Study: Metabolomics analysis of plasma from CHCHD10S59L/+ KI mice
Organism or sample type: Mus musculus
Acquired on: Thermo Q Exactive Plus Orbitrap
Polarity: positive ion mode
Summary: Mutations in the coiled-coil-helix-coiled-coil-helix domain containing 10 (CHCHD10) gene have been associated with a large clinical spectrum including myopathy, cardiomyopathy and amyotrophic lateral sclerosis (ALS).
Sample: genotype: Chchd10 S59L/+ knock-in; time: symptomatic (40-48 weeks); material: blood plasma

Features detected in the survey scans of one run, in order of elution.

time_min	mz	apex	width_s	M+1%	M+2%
1.59	308.187	5.0e5	10	-	-
1.59	769.062	3.7e5	5	-	-
1.60	395.255	3.7e5	8	-	-
1.60	797.582	3.2e5	5	75	-
1.60	200.165	2.9e5	8	-	-
1.60	301.177	1.7e6	5	16	-
1.60	260.150	1.1e6	3	-	-
1.60	224.129	1.0e6	4	-	-
1.60	280.192	4.9e5	9	-	-
1.60	281.223	4.7e5	6	-	-
1.60	261.124	4.4e5	7	-	-
1.60	127.013	3.7e5	11	-	-
1.60	436.282	3.3e5	7	-	-
1.60	384.250	3.3e5	12	-	-
1.60	295.109	3.3e5	7	-	-
1.60	141.984	3.0e5	4	-	-
1.60	460.355	2.9e5	13	-	-
1.61	169.978	9.3e5	4	-	-
1.61	128.951	7.4e5	4	-	-
1.61	113.964	5.9e5	5	-	-
1.61	288.196	4.9e5	4	-	-
1.61	450.298	3.7e5	10	-	-
1.61	338.217	3.5e5	7	-	-
1.61	225.113	5.0e5	4	-	-
1.61	207.102	4.8e5	3	-	-
1.61	154.991	3.7e5	4	-	-
1.61	189.091	3.0e5	4	-	-
1.62	372.287	2.2e6	5	19	-
1.62	326.217	1.6e6	9	-	-
1.62	128.107	1.2e6	6	-	-
1.62	129.091	8.7e5	5	-	-
1.62	490.819	6.7e5	12	24	-
1.62	130.967	3.4e5	5	-	-
1.62	711.019	3.3e5	3	-	-
1.62	600.470	3.2e5	4	-	-
1.62	225.087	7.5e5	8	-	-
1.62	383.255	6.6e5	12	-	-
1.62	467.369	3.2e5	6	-	-
1.62	208.061	2.9e5	7	-	-
1.62	388.318	3.3e5	6	-	-
1.62	111.056	2.9e5	9	-	-
1.63	480.345	5.7e5	12	-	-
1.63	739.539	3.7e5	5	-	-
1.63	337.213	1.4e6	13	-	-
1.63	125.016	1.1e6	12	-	-
1.63	466.366	1.0e6	8	-	-
1.63	379.222	6.9e5	9	-	-
1.63	307.211	5.9e5	8	-	-
1.63	255.171	5.8e5	9	-	-
1.63	252.079	4.3e5	9	-	-
1.63	147.056	3.5e5	12	-	-
1.63	271.202	3.0e5	5	-	-
1.64	111.081	1.2e6	8	-	-
1.64	455.369	1.0e6	4	-	-
1.64	283.202	9.1e5	9	29	-
1.64	233.186	5.3e5	3	-	-
1.64	512.371	4.4e5	6	-	-
1.64	510.355	4.2e5	10	-	-
1.64	267.181	4.0e5	7	-	-
1.64	127.112	4.0e5	5	-	-
1.64	359.245	3.8e5	6	-	-
1.64	374.303	3.7e5	6	-	-
1.65	340.213	1.0e6	7	-	-
1.65	402.298	9.5e5	5	-	-
1.65	209.055	5.5e5	8	-	-
1.65	240.160	5.0e5	4	-	-
1.65	217.192	4.1e5	6	-	-
1.65	349.249	3.0e5	15	-	-
1.65	295.203	1.6e6	8	19	-
1.65	333.149	5.7e5	5	-	-
1.65	370.271	4.2e5	7	-	-
1.65	179.063	3.3e5	9	-	-
1.66	152.107	1.9e6	6	-	-
1.66	386.302	1.8e6	5	24	-
1.66	207.058	1.6e6	10	-	-
1.66	321.218	1.4e6	12	21	-
1.66	226.081	1.4e6	9	-	-
1.66	289.181	9.5e5	9	23	-
1.66	358.271	4.8e5	7	-	-
1.66	172.957	3.2e5	2	-	-
1.66	528.366	3.0e5	10	-	-
1.66	450.334	2.9e5	9	-	-
1.66	496.376	2.9e5	8	-	-
1.66	174.055	5.8e5	7	-	-
1.66	269.187	3.7e5	4	-	-
1.66	142.159	3.3e5	10	-	-
1.66	468.381	1.8e6	9	32	-
1.66	305.223	1.1e6	8	-	-
1.66	311.198	7.7e5	7	-	-
1.66	484.376	6.7e5	9	33	-
1.66	138.128	6.3e5	6	-	-
1.66	192.069	4.4e5	18	-	-
1.66	299.197	4.0e5	5	-	-
1.67	492.345	6.8e5	9	-	-
1.67	156.139	6.5e5	7	-	-
1.67	325.240	6.0e5	6	-	-
1.67	157.134	5.5e5	5	-	-
1.67	166.123	5.3e5	7	-	-
1.67	270.218	5.3e5	8	-	-
1.67	237.160	4.4e5	7	-	-
1.67	341.208	4.2e5	11	-	-
1.67	185.165	4.1e5	5	-	-
1.67	200.140	4.1e5	4	-	-
1.67	373.235	3.9e5	10	-	-
1.67	307.202	3.7e5	8	-	-
1.67	271.170	3.2e5	8	-	-
1.67	520.376	3.1e5	8	-	-
1.67	258.134	3.0e5	3	-	-
1.67	379.215	2.0e6	4	24	41
1.67	343.224	1.3e6	11	-	-
1.67	315.229	8.3e5	6	19	-
1.67	227.212	7.1e5	9	-	-
1.67	367.272	6.7e5	9	24	-
1.67	225.160	4.8e5	9	-	-
1.67	139.112	4.1e5	7	-	-
1.67	140.107	3.6e5	17	-	-
1.67	309.182	3.5e5	7	-	-
1.67	410.267	3.4e5	11	-	-
1.67	147.081	3.4e5	6	-	-
1.68	247.108	7.0e5	5	-	-
1.68	158.060	6.6e5	5	-	-
1.68	132.045	5.7e5	6	-	-
1.68	252.160	3.7e5	5	-	-
1.68	495.364	3.4e5	8	-	-
1.68	211.097	3.1e5	4	-	-
1.68	210.113	1.4e6	4	12	-
1.68	245.077	4.9e5	3	-	-
1.69	228.124	1.6e6	4	-	-
1.69	88.076	1.3e6	30	-	-
1.69	482.360	1.3e6	6	-	-
1.69	175.076	4.2e5	4	-	-
1.69	251.078	3.9e5	5	-	-
1.69	340.260	3.8e5	9	-	-
1.69	215.140	3.6e5	5	-	-
1.69	215.176	1.9e6	6	13	-
1.69	250.094	1.1e6	5	-	-
1.69	359.255	8.9e5	8	24	-
1.69	198.149	7.4e5	7	-	-
1.69	223.145	5.2e5	6	-	-
1.69	193.086	3.3e5	4	-	-
1.69	157.076	3.0e5	6	-	-
1.70	137.046	9.0e5	5	-	-
1.70	149.101	7.2e5	34	-	-
1.70	124.053	7.1e5	4	-	-
1.70	351.192	6.0e5	5	-	-
1.70	246.134	5.8e5	6	-	-
1.70	130.066	3.7e5	7	-	-
1.70	436.162	7.6e5	5	-	-
1.70	114.055	7.4e5	4	-	-
1.70	206.118	3.4e5	8	-	-
1.71	494.360	1.3e6	9	-	-
1.71	162.055	5.0e5	5	-	-
1.71	165.091	4.2e5	5	-	-
1.71	151.006	6.0e5	6	-	-
1.71	132.066	4.2e5	51	-	-
1.71	244.155	3.1e5	8	-	-
1.71	204.124	7.8e5	5	-	-
1.71	483.364	4.3e5	6	-	-
1.71	102.056	4.3e5	6	-	-
1.71	147.092	2.9e5	9	-	-
1.72	136.062	3.3e5	5	-	-
1.72	344.228	3.1e5	13	-	-
1.73	298.098	1.5e6	5	12	-
1.73	199.144	8.5e5	6	-	-
1.73	390.195	8.3e5	6	23	40
1.73	121.065	5.6e5	5	-	-
1.73	440.350	5.1e5	4	32	-
1.73	149.108	3.7e5	7	-	-
1.73	123.092	3.3e5	4	-	-
1.73	182.118	3.3e5	9	-	-
1.73	225.124	3.2e5	5	-	-
1.73	353.208	3.0e5	13	-	-
1.74	116.046	1.8e6	5	-	-
1.74	151.076	9.3e5	5	-	-
1.75	123.081	1.1e6	5	11	-
1.75	168.102	9.7e5	5	11	-
1.75	138.092	7.1e5	5	-	-
1.75	95.050	3.5e5	5	-	-
1.75	815.579	3.3e5	4	-	-
1.75	259.108	1.4e6	4	17	-
1.75	319.170	3.0e5	3	-	-
1.76	222.113	3.1e5	12	-	-
1.77	153.041	1.2e6	5	-	-
1.77	468.345	8.0e5	5	23	-
1.77	242.187	3.9e5	7	-	-
1.77	151.097	1.4e6	5	7	-
1.77	199.181	8.7e5	7	-	-
1.77	210.161	8.3e5	1	-	-
1.77	485.291	5.8e5	4	-	-
1.80	157.086	1.7e6	5	11	-
1.80	273.145	9.2e5	7	25	-
1.80	231.106	6.1e5	7	-	-
1.80	247.093	3.2e5	3	-	-
1.81	338.342	3.6e5	2	29	-
1.81	162.076	1.2e6	6	7	-
1.81	126.055	3.2e5	4	-	-
1.82	266.114	5.1e5	3	-	-
1.85	296.259	1.5e6	1	20	-
1.85	133.061	9.1e5	2	-	-
1.85	485.291	7.0e5	1	-	-
